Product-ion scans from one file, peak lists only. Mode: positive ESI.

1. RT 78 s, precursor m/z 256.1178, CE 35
85.070 [56]; 197.022 [100]

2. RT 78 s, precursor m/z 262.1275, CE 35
86.033 [41]; 101.025 [100]; 102.029 [9]; 103.041 [25]
119.036 [24]; 144.105 [32]; 185.039 [18]; 185.050 [20]
191.966 [16]; 191.977 [18]; 204.052 [39]; 204.064 [41]
235.004 [8]; 245.069 [9]; 245.938 [11]; 245.954 [11]
246.090 [9]; 246.105 [11]

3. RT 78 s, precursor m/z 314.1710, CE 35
182.031 [100]; 183.044 [7]

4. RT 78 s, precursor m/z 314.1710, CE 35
182.118 [100]; 183.075 [6]

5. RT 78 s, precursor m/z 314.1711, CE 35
182.070 [100]; 183.060 [8]

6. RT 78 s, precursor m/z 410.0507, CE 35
171.982 [34]; 189.992 [21]; 197.997 [33]; 201.956 [27]
201.992 [45]; 215.971 [100]; 219.966 [39]; 235.119 [44]
244.003 [74]; 253.987 [53]; 262.013 [49]; 274.013 [72]
299.993 [93]; 302.045 [41]; 318.003 [52]; 320.055 [62]
364.009 [44]; 366.060 [58]

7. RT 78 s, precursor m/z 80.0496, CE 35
56.965 [44]; 59.002 [21]; 61.007 [16]; 61.040 [49]
68.008 [64]; 70.013 [100]; 74.975 [7]; 77.013 [72]

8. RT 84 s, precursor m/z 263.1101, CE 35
114.066 [19]; 150.935 [15]; 160.112 [14]; 175.123 [32]
181.061 [12]; 185.055 [14]; 190.954 [38]; 199.071 [13]
221.943 [25]; 227.066 [16]; 228.029 [20]; 228.050 [19]
234.995 [13]; 245.077 [100]; 245.116 [20]; 245.226 [16]
246.079 [13]; 246.098 [15]

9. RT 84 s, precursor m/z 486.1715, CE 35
148.060 [13]; 164.920 [5]; 298.052 [10]; 305.098 [65]
306.101 [6]; 310.089 [10]; 311.973 [21]; 317.993 [6]
359.205 [5]; 360.023 [7]; 366.040 [32]; 378.034 [7]
388.022 [100]; 388.885 [10]; 389.026 [10]; 397.135 [7]
407.013 [6]; 468.171 [6]

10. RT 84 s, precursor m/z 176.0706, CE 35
80.966 [100]; 130.070 [4]

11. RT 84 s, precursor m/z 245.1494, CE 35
86.092 [6]; 132.037 [100]

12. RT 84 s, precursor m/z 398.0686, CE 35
154.002 [8]; 170.048 [7]; 223.012 [9]; 223.026 [20]
227.072 [5]; 241.021 [7]; 241.037 [15]; 245.083 [4]
277.057 [6]; 298.040 [7]; 298.061 [14]; 305.013 [6]
305.035 [42]; 306.038 [5]; 323.022 [100]; 324.025 [7]
324.049 [14]; 380.072 [24]

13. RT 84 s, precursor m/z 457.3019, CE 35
229.074 [100]

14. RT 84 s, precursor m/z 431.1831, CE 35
185.056 [13]; 189.087 [55]; 231.061 [30]; 251.091 [19]
256.118 [17]; 300.076 [17]; 301.079 [22]; 302.070 [56]
333.978 [29]; 341.934 [13]; 359.945 [28]; 369.061 [19]
374.203 [100]; 375.207 [16]; 399.115 [30]; 417.125 [85]
422.177 [69]; 422.679 [17]

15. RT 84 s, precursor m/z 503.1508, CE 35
165.055 [4]; 182.081 [18]; 258.061 [5]; 276.071 [6]
286.056 [6]; 304.066 [15]; 322.077 [100]; 323.080 [8]
357.099 [7]; 397.135 [17]; 468.172 [7]; 486.183 [8]

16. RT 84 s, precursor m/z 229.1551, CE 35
71.070 [8]; 114.057 [39]; 114.094 [11]; 124.078 [100]
126.094 [29]; 132.069 [3]; 132.105 [3]; 143.093 [41]
170.086 [63]; 188.108 [3]; 213.092 [4]; 213.105 [4]

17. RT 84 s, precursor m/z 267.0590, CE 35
84.081 [11]; 130.086 [20]; 136.062 [17]; 138.053 [19]
170.042 [13]; 194.046 [12]; 199.071 [13]; 208.108 [100]
222.124 [11]; 223.108 [16]; 232.083 [28]; 248.057 [10]
248.977 [10]; 249.034 [26]; 249.085 [24]; 250.094 [70]
250.118 [97]; 251.103 [32]

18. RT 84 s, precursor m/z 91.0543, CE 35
56.965 [44]; 61.040 [7]; 72.081 [52]; 72.937 [65]
73.011 [17]; 73.048 [12]; 77.013 [3]; 86.018 [100]
88.023 [83]

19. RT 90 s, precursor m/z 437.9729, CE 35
304.982 [4]; 393.997 [100]; 394.023 [6]; 402.940 [5]
402.974 [3]; 420.949 [13]; 420.985 [49]

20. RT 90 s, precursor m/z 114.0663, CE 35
85.959 [100]

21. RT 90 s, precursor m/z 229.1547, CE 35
69.995 [16]; 114.080 [4]; 124.043 [9]; 142.032 [100]
143.006 [6]

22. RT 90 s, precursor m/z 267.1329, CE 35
124.039 [10]; 130.050 [3]; 136.062 [6]; 144.102 [11]
154.048 [100]; 154.084 [31]; 194.048 [20]; 205.131 [4]
208.061 [52]; 221.059 [7]; 224.024 [4]; 226.975 [11]
239.011 [8]; 239.150 [6]; 249.054 [6]; 249.123 [5]
249.185 [5]; 250.095 [4]

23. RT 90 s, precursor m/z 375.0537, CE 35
134.027 [15]; 199.021 [100]; 200.025 [5]; 250.074 [29]
332.006 [5]; 333.977 [6]; 359.102 [11]

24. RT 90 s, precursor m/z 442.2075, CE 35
241.031 [7]; 248.165 [4]; 266.175 [100]; 267.059 [18]
267.097 [5]; 267.179 [10]; 299.933 [6]; 344.047 [3]
344.930 [4]; 345.127 [3]; 362.058 [5]; 424.197 [10]

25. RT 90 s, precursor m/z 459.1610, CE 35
121.065 [29]; 138.091 [32]; 304.066 [10]; 321.082 [5]
322.077 [100]; 323.079 [9]; 339.127 [5]; 360.024 [13]
361.026 [32]; 362.027 [6]; 378.034 [17]; 379.038 [43]
379.082 [6]; 380.039 [9]; 399.010 [12]; 399.059 [9]
415.147 [14]; 440.983 [13]

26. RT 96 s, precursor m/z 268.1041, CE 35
136.035 [100]

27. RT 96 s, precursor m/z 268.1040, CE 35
135.955 [100]

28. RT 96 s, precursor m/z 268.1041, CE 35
135.980 [100]; 251.018 [3]

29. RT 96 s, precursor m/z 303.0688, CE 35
126.058 [12]; 127.039 [100]; 170.047 [3]; 174.018 [4]
181.005 [4]; 181.016 [5]; 199.036 [3]; 229.057 [4]
229.071 [4]; 240.042 [17]; 240.058 [17]; 257.122 [3]
260.141 [8]; 260.158 [8]; 276.062 [33]; 276.081 [8]
286.046 [34]; 286.066 [32]

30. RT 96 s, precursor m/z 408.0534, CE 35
231.084 [12]; 289.032 [6]; 328.959 [4]; 364.010 [9]
364.063 [100]; 364.147 [5]; 365.066 [10]; 390.999 [5]

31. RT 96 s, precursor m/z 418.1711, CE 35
121.065 [32]; 138.091 [33]; 152.057 [8]; 240.968 [7]
264.073 [29]; 276.003 [10]; 283.140 [10]; 298.090 [8]
302.945 [12]; 302.977 [9]; 319.033 [9]; 320.036 [16]
320.070 [13]; 320.956 [100]; 338.966 [11]; 358.994 [10]
374.060 [9]; 401.004 [14]

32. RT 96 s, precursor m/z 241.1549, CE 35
84.080 [3]; 98.098 [6]; 128.110 [7]; 144.105 [4]
158.085 [3]; 168.107 [6]; 196.091 [100]; 197.094 [6]
197.106 [6]; 213.153 [5]; 213.166 [6]

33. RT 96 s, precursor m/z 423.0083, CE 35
255.024 [4]; 317.004 [6]; 335.039 [3]; 360.991 [8]
361.020 [8]; 386.969 [3]; 404.978 [100]; 405.981 [9]

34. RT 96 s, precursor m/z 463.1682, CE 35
211.144 [57]; 212.148 [5]; 342.148 [100]; 343.151 [11]
344.059 [12]; 366.041 [7]

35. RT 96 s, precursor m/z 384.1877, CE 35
156.079 [20]; 235.073 [9]; 235.088 [12]; 253.083 [18]
253.100 [9]; 269.150 [15]; 269.168 [31]; 271.111 [14]
293.169 [7]; 348.151 [8]; 348.178 [15]; 349.134 [9]
349.161 [14]; 366.960 [7]; 366.989 [13]; 367.146 [27]
367.167 [27]; 367.192 [100]

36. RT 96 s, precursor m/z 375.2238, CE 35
129.104 [10]; 198.116 [8]; 198.128 [18]; 226.110 [13]
226.124 [12]; 244.119 [9]; 245.139 [4]; 260.186 [8]
260.204 [16]; 262.147 [7]; 284.966 [7]; 310.946 [6]
340.171 [5]; 340.197 [8]; 357.197 [100]; 358.181 [13]
358.205 [12]; 358.227 [20]

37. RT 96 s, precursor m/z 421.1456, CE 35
167.070 [100]; 168.074 [6]; 217.118 [21]; 245.077 [4]
338.208 [4]; 361.027 [8]; 374.989 [5]; 376.842 [4]
377.077 [4]; 377.207 [6]; 377.989 [6]; 378.034 [11]
379.038 [10]; 402.959 [11]; 403.018 [8]; 403.055 [3]
403.135 [4]; 403.172 [4]

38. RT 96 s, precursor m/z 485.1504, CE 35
218.025 [10]; 233.126 [100]; 234.130 [7]; 311.974 [4]
339.044 [4]; 343.886 [3]; 364.130 [17]; 366.041 [9]
386.987 [5]; 388.023 [25]

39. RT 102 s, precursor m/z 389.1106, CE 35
213.079 [100]; 214.082 [7]; 268.970 [3]; 325.159 [4]
328.948 [12]; 345.998 [4]; 346.959 [9]

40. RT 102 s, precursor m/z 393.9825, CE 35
201.948 [23]; 213.997 [7]; 259.987 [8]; 260.005 [17]
263.963 [11]; 285.965 [7]; 285.985 [15]; 321.984 [8]
322.008 [14]; 329.952 [40]; 330.980 [8]; 331.967 [8]
331.993 [14]; 333.000 [13]; 347.989 [100]; 349.977 [8]
350.005 [14]; 375.158 [11]

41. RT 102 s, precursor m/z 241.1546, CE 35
85.086 [5]; 98.098 [6]; 128.111 [6]; 129.113 [7]
168.107 [6]; 196.091 [100]; 197.094 [23]; 197.106 [5]
201.950 [10]; 201.962 [11]; 213.153 [4]; 213.166 [5]
219.973 [13]

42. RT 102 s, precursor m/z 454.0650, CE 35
182.081 [28]; 216.033 [7]; 221.064 [18]; 262.038 [100]
263.041 [8]; 277.093 [18]; 298.101 [8]; 317.996 [5]
322.107 [10]; 338.048 [7]; 356.982 [4]; 357.012 [6]
373.214 [11]; 374.109 [16]; 375.023 [24]; 375.086 [7]
410.050 [8]; 437.037 [6]

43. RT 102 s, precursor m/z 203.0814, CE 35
156.971 [100]; 157.956 [4]

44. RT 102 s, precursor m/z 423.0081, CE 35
277.078 [6]; 277.097 [12]; 317.004 [11]; 317.028 [20]
319.007 [4]; 326.005 [4]; 343.008 [5]; 360.991 [10]
361.020 [18]; 386.969 [4]; 387.000 [6]; 387.158 [4]
387.190 [6]; 404.955 [10]; 404.978 [100]; 405.201 [6]
405.982 [9]; 406.015 [15]

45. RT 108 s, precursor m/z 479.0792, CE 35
138.091 [8]; 182.081 [10]; 299.984 [37]; 300.988 [10]
305.957 [8]; 317.995 [53]; 318.999 [12]; 319.165 [13]
364.042 [8]; 381.962 [7]; 382.007 [7]; 382.103 [8]
399.029 [9]; 399.066 [13]; 399.122 [100]; 400.033 [10]
400.125 [13]; 462.043 [8]

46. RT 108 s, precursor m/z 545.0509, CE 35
284.020 [3]; 306.002 [4]; 465.093 [100]; 466.009 [7]
466.096 [13]

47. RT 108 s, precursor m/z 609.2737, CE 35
306.001 [8]; 459.219 [21]; 507.236 [10]; 507.729 [13]
516.241 [39]; 516.742 [19]; 529.125 [12]; 547.969 [11]
573.262 [11]; 582.750 [9]; 591.261 [24]; 591.757 [37]
592.256 [20]; 595.275 [17]; 595.777 [9]; 600.267 [100]
600.764 [77]; 601.263 [24]

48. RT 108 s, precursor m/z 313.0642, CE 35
138.094 [9]; 157.034 [11]; 180.021 [100]; 182.086 [6]
197.095 [6]; 198.031 [18]; 199.113 [14]; 199.125 [15]
217.123 [12]; 217.136 [12]; 253.035 [9]; 253.052 [9]
254.018 [8]; 254.036 [8]; 296.048 [9]; 296.065 [18]
296.085 [14]; 296.103 [8]

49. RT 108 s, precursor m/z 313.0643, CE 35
156.022 [100]; 295.065 [6]; 296.065 [5]; 296.085 [4]

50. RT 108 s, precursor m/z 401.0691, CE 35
213.042 [26]; 226.149 [100]

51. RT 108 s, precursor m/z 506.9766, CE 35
293.035 [4]; 299.985 [7]; 317.995 [10]; 383.030 [22]
384.033 [4]; 386.033 [3]; 394.012 [7]; 409.065 [7]
410.017 [4]; 426.071 [9]; 427.020 [6]; 428.027 [25]
462.986 [100]; 463.989 [12]

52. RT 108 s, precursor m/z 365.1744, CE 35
130.086 [6]; 143.053 [3]; 144.102 [11]; 185.081 [100]
186.084 [8]; 217.053 [7]; 230.139 [4]; 278.142 [16]
289.074 [8]; 304.158 [8]; 306.101 [8]

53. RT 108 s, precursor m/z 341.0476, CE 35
147.005 [12]; 153.999 [8]; 165.016 [63]; 166.086 [17]
211.144 [100]; 220.027 [26]; 221.064 [31]; 222.043 [9]
223.020 [9]; 241.031 [40]; 241.154 [6]; 261.988 [8]
295.042 [24]; 299.985 [27]; 305.026 [12]; 317.995 [87]
318.999 [7]; 323.037 [39]

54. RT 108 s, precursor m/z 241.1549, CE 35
98.098 [4]; 168.107 [5]; 196.103 [100]; 197.094 [6]
197.106 [6]; 213.153 [4]; 213.166 [4]

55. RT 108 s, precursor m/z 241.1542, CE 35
84.081 [29]; 98.098 [4]; 128.110 [43]; 144.105 [7]
168.106 [5]; 196.102 [100]; 197.094 [5]; 197.106 [6]
213.153 [4]; 213.166 [4]

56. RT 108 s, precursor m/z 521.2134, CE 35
320.035 [3]; 345.181 [100]; 346.184 [13]; 423.008 [16]

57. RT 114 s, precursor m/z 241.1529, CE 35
70.066 [5]; 84.079 [10]; 98.098 [10]; 100.114 [5]
126.094 [6]; 128.110 [100]; 152.111 [3]; 158.085 [4]
168.107 [12]; 197.094 [12]; 197.106 [14]; 213.153 [10]
213.166 [10]

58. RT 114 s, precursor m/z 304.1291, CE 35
198.087 [100]; 199.091 [5]

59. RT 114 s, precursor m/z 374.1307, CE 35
110.036 [12]; 128.047 [31]; 178.228 [12]; 181.074 [8]
225.053 [44]; 225.067 [100]; 243.081 [10]; 243.098 [31]
260.095 [8]; 284.087 [7]; 284.107 [12]; 291.139 [9]
320.085 [22]; 320.109 [39]; 355.987 [7]; 356.131 [24]
357.088 [14]; 357.117 [19]

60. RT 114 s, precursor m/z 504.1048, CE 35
203.081 [28]; 204.063 [29]; 221.092 [14]; 225.063 [10]
243.074 [100]; 244.077 [9]; 284.020 [82]; 306.002 [7]
322.077 [11]; 323.030 [9]; 384.083 [8]; 424.092 [31]
424.147 [64]; 425.009 [6]; 425.091 [7]; 425.151 [6]
460.991 [14]; 486.094 [37]

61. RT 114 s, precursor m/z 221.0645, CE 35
131.985 [9]; 165.055 [10]; 174.991 [100]; 175.087 [23]
175.112 [23]; 176.070 [10]; 176.118 [9]; 193.002 [40]
193.070 [18]; 194.092 [21]; 202.017 [8]; 202.087 [11]
202.107 [15]; 203.081 [17]; 203.143 [10]; 204.066 [17]
204.086 [14]; 204.102 [18]

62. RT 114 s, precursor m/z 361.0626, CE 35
141.043 [4]; 185.024 [13]; 185.034 [100]; 185.045 [18]
186.038 [3]; 262.024 [4]; 344.109 [3]

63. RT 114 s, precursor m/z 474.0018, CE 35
299.985 [40]; 317.995 [100]; 318.999 [8]; 336.006 [13]
350.054 [35]; 367.850 [6]; 375.023 [7]; 375.993 [12]
376.034 [26]; 377.038 [8]; 394.045 [98]; 394.934 [6]
395.048 [12]; 412.043 [8]; 429.047 [8]; 430.053 [14]
455.991 [12]; 456.034 [18]

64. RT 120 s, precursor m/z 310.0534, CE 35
134.021 [100]; 135.025 [3]; 166.084 [4]; 179.006 [3]
199.021 [9]; 213.123 [3]; 291.072 [3]

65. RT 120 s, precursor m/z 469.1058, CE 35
178.003 [5]; 195.030 [5]; 223.012 [4]; 241.072 [4]
241.088 [9]; 289.039 [6]; 298.061 [37]; 298.090 [3]
298.112 [7]; 316.124 [4]; 348.072 [3]; 348.097 [8]
350.113 [4]; 352.075 [4]; 364.075 [5]; 376.076 [31]
394.055 [100]; 395.091 [14]

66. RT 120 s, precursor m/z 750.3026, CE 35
204.091 [9]; 350.128 [34]; 350.156 [59]; 366.122 [27]
366.152 [49]; 458.163 [46]; 458.204 [72]; 496.176 [13]
496.223 [20]; 512.170 [27]; 512.218 [40]; 589.036 [12]
589.096 [16]; 590.042 [10]; 590.103 [12]; 604.210 [67]
604.272 [100]; 605.275 [12]

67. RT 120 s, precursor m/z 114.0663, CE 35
85.985 [100]

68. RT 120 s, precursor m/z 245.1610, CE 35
70.066 [7]; 127.090 [8]; 139.090 [8]; 158.085 [36]
158.105 [6]; 172.113 [11]; 176.116 [5]; 199.000 [4]
199.012 [4]; 203.144 [10]; 203.156 [10]; 214.125 [100]
215.115 [4]; 215.129 [6]; 226.993 [3]; 227.059 [3]
227.096 [3]; 227.157 [4]

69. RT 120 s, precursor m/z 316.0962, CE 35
100.024 [5]; 140.074 [21]; 158.031 [4]; 204.045 [5]
204.058 [8]; 213.062 [98]; 213.076 [100]; 214.066 [5]
214.079 [6]

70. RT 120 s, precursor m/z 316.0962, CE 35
100.023 [7]; 140.074 [9]; 158.031 [5]; 204.045 [8]
204.058 [12]; 213.062 [100]; 214.066 [5]; 214.079 [6]

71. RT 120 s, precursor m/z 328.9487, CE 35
114.066 [4]; 156.059 [6]; 169.133 [22]; 230.981 [18]
248.992 [55]; 249.028 [4]; 254.059 [8]; 266.957 [5]
267.002 [13]; 282.943 [7]; 284.020 [4]; 284.124 [15]
285.101 [10]; 306.990 [4]; 310.937 [38]; 312.119 [27]
319.092 [16]; 328.948 [100]

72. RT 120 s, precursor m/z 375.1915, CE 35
152.110 [64]; 170.121 [82]; 176.074 [13]; 206.073 [12]
206.086 [31]; 255.120 [10]; 269.117 [15]; 270.139 [13]
296.137 [19]; 321.145 [13]; 321.170 [23]; 329.135 [12]
329.160 [23]; 339.155 [18]; 340.184 [18]; 357.164 [100]
358.167 [12]; 358.196 [22]

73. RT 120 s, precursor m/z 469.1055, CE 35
178.003 [48]; 195.030 [52]; 242.091 [30]; 289.019 [31]
289.039 [58]; 298.040 [55]; 298.112 [78]; 316.123 [48]
334.063 [26]; 348.071 [36]; 348.097 [81]; 350.113 [35]
352.074 [41]; 364.046 [26]; 364.075 [45]; 377.079 [35]
395.090 [45]; 451.072 [100]

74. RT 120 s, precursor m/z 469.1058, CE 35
178.003 [3]; 195.030 [5]; 223.026 [4]; 241.072 [5]
242.092 [3]; 289.040 [6]; 298.040 [10]; 316.124 [4]
334.063 [3]; 348.072 [3]; 348.097 [8]; 350.113 [4]
352.047 [3]; 352.075 [5]; 364.076 [5]; 377.079 [4]
394.055 [100]; 451.113 [5]
